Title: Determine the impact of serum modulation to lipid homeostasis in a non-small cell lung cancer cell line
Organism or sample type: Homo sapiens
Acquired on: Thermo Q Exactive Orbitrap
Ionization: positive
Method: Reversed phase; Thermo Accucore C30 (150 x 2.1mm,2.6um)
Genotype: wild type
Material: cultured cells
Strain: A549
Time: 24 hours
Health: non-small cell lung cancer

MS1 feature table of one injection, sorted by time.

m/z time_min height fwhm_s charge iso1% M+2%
555.175 18.33 2.0e5 54 - - -
850.621 18.33 1.4e5 6 - - -
319.283 18.33 1.1e5 5 - - -
956.847 18.34 7.4e5 5 1 63 22
856.581 18.34 4.6e5 5 1 71 -
779.567 18.34 4.0e5 6 - - -
642.323 18.34 3.7e5 1022 - - -
853.631 18.34 1.6e5 13 - - -
845.640 18.35 8.2e5 6 1 69 76
939.819 18.35 4.5e5 5 1 72 -
776.556 18.35 4.0e5 7 - - -
477.477 18.35 1.3e5 8 - - -
725.596 18.36 9.6e5 7 1 69 -
729.610 18.36 6.9e5 10 1 61 -
759.560 18.36 6.8e5 5 - - -
832.239 18.36 2.1e5 34 - - -
603.533 18.36 1.5e5 3 - - -
512.415 18.36 1.4e5 4 - - -
756.549 18.37 9.3e5 6 - - -
724.594 18.37 6.9e5 6 - - -
849.657 18.37 4.9e5 9 - - -
804.588 18.37 3.3e5 7 - - -
982.254 18.37 2.0e5 10 - - -
530.541 18.37 1.6e5 5 - - -
801.549 18.38 7.1e5 13 - - -
728.606 18.38 5.5e5 14 - - -
429.088 18.38 5.3e5 6 - - -
764.085 18.38 1.8e5 6 - - -
538.161 18.38 1.4e5 7 - - -
520.508 18.39 9.6e5 6 1 26 -
845.645 18.39 6.1e5 5 - - -
651.143 18.39 4.2e5 7 1 57 -
730.536 18.39 3.6e5 6 - - -
704.539 18.39 3.5e5 10 - - -
548.552 18.39 3.3e5 5 - - -
983.255 18.39 2.8e5 5 - - -
401.074 18.39 2.1e5 9 - - -
1141.868 18.39 1.8e5 3 - - -
546.546 18.40 3.8e5 4 - - -
707.577 18.40 2.5e5 4 - - -
